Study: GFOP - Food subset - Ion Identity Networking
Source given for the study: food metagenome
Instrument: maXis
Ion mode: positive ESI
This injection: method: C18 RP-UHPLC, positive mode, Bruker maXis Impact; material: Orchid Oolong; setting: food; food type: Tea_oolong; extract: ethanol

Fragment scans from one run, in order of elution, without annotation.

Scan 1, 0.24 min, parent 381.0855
198.8545	208
201.0159	315
203.0529	999
219.0277	546
249.0479	737
275.0585	203

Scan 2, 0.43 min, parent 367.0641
153.0204	554
154.0220	79
171.0289	50
179.0324	91
263.0087	70
349.0564	151
367.0642	999

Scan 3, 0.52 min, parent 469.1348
120.0807	111
135.0444	30
139.0383	999
140.0417	70
151.0396	88
152.0438	31
163.0419	170
166.0872	81
169.0501	68
181.0492	156
183.0241	49
223.0523	34
287.0588	60

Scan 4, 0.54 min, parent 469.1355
139.0395	999
140.0424	74
151.0378	58
153.0219	44
163.0404	129
169.0500	35
181.0492	142
223.0606	36
287.0588	61
307.0832	31

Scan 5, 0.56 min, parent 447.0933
123.0447	999
124.0467	71
177.0188	504
178.0220	57
219.0311	96
261.0379	58
299.0542	157
300.0596	60
311.0534	57
339.0514	88
341.0701	73
401.0862	136
429.0864	53
447.0918	93

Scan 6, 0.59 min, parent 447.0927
123.0447	999
124.0492	101
177.0194	390
219.0282	125
261.0349	58
279.0502	60
299.0547	73
311.0540	51
317.0615	66
339.0465	63
341.0668	107
401.0846	103
429.0829	50
447.0911	85

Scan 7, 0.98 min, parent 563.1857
146.0610	102
159.0942	63
167.0269	36
188.0712	999
189.0755	129
205.0976	337

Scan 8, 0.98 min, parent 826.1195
188.0712	303
189.0760	46
203.0524	74
205.0969	138
622.0292	999
623.0362	136

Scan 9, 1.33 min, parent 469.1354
139.0401	999
140.0442	167
151.0417	74
163.0411	158
165.0525	57
169.0502	87
181.0497	139
223.0497	40
319.0865	46

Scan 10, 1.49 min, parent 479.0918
139.0396	999
140.0430	140
163.0392	50
225.0069	78
237.0096	51
239.0224	47
243.0180	150
251.0397	46
261.0280	147
319.0132	46
363.0398	254
375.0394	50
381.0507	156
393.0491	52

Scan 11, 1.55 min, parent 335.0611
119.0333	36
119.0505	178
139.0401	351
147.0449	999
165.0528	49
225.0052	30

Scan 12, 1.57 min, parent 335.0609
91.0583	32
119.0494	208
139.0399	376
147.0446	999
165.0527	31
243.0164	42

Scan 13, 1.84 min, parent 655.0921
139.0394	31
153.0181	52
273.0331	45
313.0539	85
315.0547	31
317.0271	107
332.0293	59
335.0381	999
336.0432	132
337.0417	32
467.0578	75
485.0712	238
486.0649	33
655.0886	831

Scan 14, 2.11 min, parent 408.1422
144.0369	118
166.0458	160
175.0508	129
194.0805	104
195.0871	143
204.0630	201
217.0698	873
223.0682	117
232.0728	832
235.0808	224
241.0769	999
269.0561	90
287.0666	113
320.1077	331

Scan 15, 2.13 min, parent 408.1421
144.0379	99
153.0428	101
166.0458	160
175.0509	121
194.0810	87
195.0881	105
204.0626	190
217.0702	821
223.0676	114
232.0725	851
235.0810	254
241.0772	999
287.0673	106
320.1070	330

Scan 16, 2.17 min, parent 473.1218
84.9604	422
102.9706	99
120.9814	38
147.0466	34
195.0911	122
279.0389	134
283.0608	52
287.0663	66
297.0505	542
298.0563	59
301.0699	44
311.0663	31
315.0627	999
316.0643	109

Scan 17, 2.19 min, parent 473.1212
84.9611	381
102.9724	87
195.0871	156
279.0374	77
283.0622	34
287.0648	45
297.0503	568
298.0515	65
301.0785	31
315.0619	999
316.0661	103

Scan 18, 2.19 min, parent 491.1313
163.0407	212
195.0876	789
196.0919	83
251.0204	204
267.0166	88
269.0322	999
270.0376	136
285.0269	125
287.0645	67
297.0499	63
313.0243	296
314.0267	72
315.0576	84
353.0765	59

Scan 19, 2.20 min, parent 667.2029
195.0870	64
279.0399	104
297.0517	510
298.0533	48
315.0617	999
316.0656	123
473.1240	40
622.0288	200
623.0306	32

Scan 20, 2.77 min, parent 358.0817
91.0549	58
119.0489	200
147.0438	999
148.0496	89
161.0137	53
177.0246	91
203.0323	76
213.0032	65
213.0429	52
215.0509	94
239.0261	114
257.0373	65
335.0449	60

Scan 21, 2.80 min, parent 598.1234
127.0386	469
139.0385	471
163.0410	298
257.0475	261
271.0620	269
275.0554	303
289.0699	268
297.0334	261
311.0547	517
409.0955	454
431.0735	562
449.0841	999
465.0475	288
483.0620	256

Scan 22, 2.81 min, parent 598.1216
123.0448	183
139.0389	728
247.0582	180
257.0431	471
271.0585	207
279.0240	178
287.0562	201
289.0677	177
311.0536	270
313.0689	318
409.0921	250
431.0756	385
449.0865	999
465.0488	214

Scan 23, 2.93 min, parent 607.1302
139.0394	197
151.0403	76
153.0177	70
165.0200	627
179.0344	299
183.0270	81
209.0454	66
221.0445	560
233.0440	500
251.0548	369
252.0583	83
269.0667	999
270.0694	164
287.0767	91

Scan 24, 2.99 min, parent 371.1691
147.0443	45
153.0182	221
297.4865	56
371.1680	999

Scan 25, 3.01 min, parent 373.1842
139.0381	107
151.0392	37
163.0405	59
163.0768	52
190.0875	90
191.0705	285
208.0990	260
209.1034	39
371.1695	353
373.1844	999

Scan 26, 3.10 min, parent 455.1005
139.0393	999
140.0423	68
165.0178	121
179.0346	103
181.0504	77
183.0286	59
205.0498	88
221.0447	116
227.0229	60
233.0443	183
245.0359	85
333.0606	113
347.0448	111
365.0564	128

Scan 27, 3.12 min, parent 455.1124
139.0390	999
147.0456	110
151.0400	113
153.0159	89
163.0373	84
165.0182	105
179.0342	142
183.0330	79
205.0494	87
221.0444	153
233.0443	293
243.0672	177
244.0652	153
333.0603	202

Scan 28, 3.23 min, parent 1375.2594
139.0396	999
140.0430	71
151.0397	248
153.0189	68
289.0712	467
290.0746	76
307.0818	95
459.0927	559
460.0969	129

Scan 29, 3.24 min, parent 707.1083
139.0389	999
140.0414	109
153.0190	101
163.0363	88
289.0709	736
290.0732	150
345.0274	195
363.0386	204
377.0177	83
381.0502	137
497.0395	75
515.0473	209
533.0610	81
685.0684	127

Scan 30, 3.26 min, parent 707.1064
139.0390	999
153.0198	145
163.0393	100
205.0495	126
249.1098	199
289.0706	746
290.0734	97
345.0278	194
363.0404	207
377.0212	95
381.0485	109
497.0405	98
515.0511	171
685.0754	131

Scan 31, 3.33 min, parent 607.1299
139.0390	999
151.0390	393
153.0182	222
165.0543	235
177.0190	163
191.0348	174
221.0457	180
233.0448	177
269.0676	161
281.0663	349
289.0700	162
315.0504	205
419.0974	208
437.1094	175

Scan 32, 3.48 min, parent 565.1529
307.0592	174
325.0719	424
337.0716	370
349.0701	264
355.0814	222
367.0831	189
379.0834	521
391.0821	559
392.0869	210
409.0917	999
410.0953	293
427.1028	486
511.1219	264
529.1390	228

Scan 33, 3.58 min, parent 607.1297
123.0414	134
139.0401	999
151.0408	142
153.0184	209
163.0383	109
165.0564	143
177.0207	132
233.0415	102
281.0682	114
289.0688	154
315.0531	106
383.0782	90
401.0896	82
419.0990	118

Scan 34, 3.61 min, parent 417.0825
139.0374	85
150.0308	73
153.0192	999
154.0227	82
163.0388	86
173.0618	58
191.0705	98
201.0573	144
203.0337	62
205.0503	71
219.0679	84
229.0528	138
247.0588	350
265.0692	63

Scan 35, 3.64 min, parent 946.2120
139.0395	999
140.0429	78
151.0396	202
167.0345	255
289.0711	255
290.0748	43
473.1085	90

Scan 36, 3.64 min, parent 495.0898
139.0398	999
140.0433	123
163.0368	116
167.0335	106
205.0509	117
241.0044	200
255.0178	106
259.0140	128
289.0707	260
317.1074	103
345.0285	195
363.0378	135
381.0529	134
495.0862	535

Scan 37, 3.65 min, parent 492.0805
123.0433	37
139.0395	999
140.0424	76
151.0399	88
163.0399	81
165.0541	175
167.0349	293
205.0484	47
241.0036	48
259.0139	50
289.0701	134
317.1014	256
363.0403	60
381.0512	41

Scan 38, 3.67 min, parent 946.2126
139.0395	999
140.0426	81
151.0394	213
153.0552	33
167.0343	234
289.0712	235
290.0737	39
473.1089	75

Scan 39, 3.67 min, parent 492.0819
123.0430	95
139.0389	999
140.0437	56
151.0414	106
153.0182	48
153.0552	55
163.0414	43
165.0548	153
167.0349	319
168.0399	40
205.0506	40
289.0688	90
317.1024	185
363.0346	50

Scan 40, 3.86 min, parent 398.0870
137.0615	52
161.0109	37
177.0093	36
189.0919	33
190.0222	38
201.0060	64
219.0190	105
237.0288	161
255.0394	43
287.0549	999
288.0569	120
343.0193	35
361.0225	151
379.0337	146

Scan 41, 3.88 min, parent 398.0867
128.9849	44
131.0028	51
201.0079	67
219.0179	137
221.0339	49
237.0290	222
238.0333	44
287.0554	999
288.0632	160
325.0040	51
361.0226	98
379.0321	142

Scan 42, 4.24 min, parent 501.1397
119.0480	131
131.0525	49
137.0563	43
139.0396	142
147.0440	999
148.0476	120
151.0398	52
163.0391	909
164.0426	148
165.0447	56
177.0565	51
271.1006	41
289.0673	67
499.3969	40

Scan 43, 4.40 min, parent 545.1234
119.0484	64
139.0397	51
147.0450	999
148.0459	54
219.0215	59
237.0291	138
319.0770	55
347.0633	78
365.0751	228
366.0783	52
473.0957	46
491.1105	137
492.1124	48
509.1183	56

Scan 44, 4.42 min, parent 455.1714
93.0721	36
123.0449	47
139.0393	999
140.0423	64
151.0394	64
153.0204	155
163.0386	81
167.0723	39
177.0538	41
289.0699	149
290.0738	48

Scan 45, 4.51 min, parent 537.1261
119.0494	72
147.0448	999
148.0482	109
201.0080	64
219.0175	117
237.0299	172
287.0490	61
291.0370	61
305.0515	52
347.0634	86
365.0750	207
383.0871	59
491.1055	159
492.1082	51

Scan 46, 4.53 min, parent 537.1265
119.0486	64
131.0508	46
147.0440	999
148.0469	98
201.0089	61
219.0180	81
237.0257	64
279.0413	49
287.0473	51
291.0377	72
347.0630	98
365.0747	219
383.0856	69
491.1056	156

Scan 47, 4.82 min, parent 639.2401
139.0378	509
167.0717	976
189.0542	285
209.0834	213
211.0951	410
233.0791	498
247.0954	211
399.1424	260
413.1561	999
414.1609	205
437.3371	298
444.1731	445
637.2335	267
639.2447	496

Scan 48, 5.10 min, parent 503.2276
139.0395	999
140.0425	105
151.0385	67
163.0392	42
289.0727	111

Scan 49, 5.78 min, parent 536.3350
86.1011	35
104.1083	231
125.0004	46
184.0746	999
185.0761	63
500.3155	51
518.3229	237
519.3292	82

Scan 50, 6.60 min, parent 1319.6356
131.0495	348
147.0653	307
163.0606	580
279.1082	248
339.0926	300
401.3207	247
407.3306	663
419.3313	999
420.3341	384
437.3420	939
489.3725	317
507.3831	271
567.3831	287
585.3938	310

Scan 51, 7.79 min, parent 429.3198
247.0800	43
335.1945	88
427.3397	109
429.3202	999

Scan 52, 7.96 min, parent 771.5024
109.1018	35
151.1126	35
184.0743	423
511.4008	73
512.4087	69
591.4435	42
609.4529	999
610.4567	530
611.4599	98
612.4619	36
771.5048	241

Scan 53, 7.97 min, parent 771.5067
109.1021	49
135.1175	61
184.0732	359
511.3979	40
517.3985	83
518.4101	49
535.4166	71
591.4382	85
592.4517	55
609.4509	999
610.4553	442
611.4639	146
769.5073	40
771.5022	271

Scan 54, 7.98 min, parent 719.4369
308.2939	42
313.2724	69
335.2587	54
441.2101	121
519.2903	135
577.5182	483
578.5303	184
579.5306	69
719.4362	999

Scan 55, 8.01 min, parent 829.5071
184.0735	132
351.2488	20
535.2891	121
536.2862	37
569.4625	33
575.4952	30
827.5229	46
829.5060	999

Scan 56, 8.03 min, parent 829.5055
184.0753	207
535.2901	101
536.2891	23
569.4550	25
575.5037	26
611.4704	23
827.5243	29
829.5063	999

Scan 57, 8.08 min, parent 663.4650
184.0767	53
519.4011	25
622.0265	246
623.0406	26
663.4666	999

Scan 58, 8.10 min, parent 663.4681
133.0880	42
184.0733	50
519.4037	69
622.0263	435
623.0215	53
663.4670	999

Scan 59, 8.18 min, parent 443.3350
441.3567	127
443.3346	999

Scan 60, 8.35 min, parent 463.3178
463.3192	999
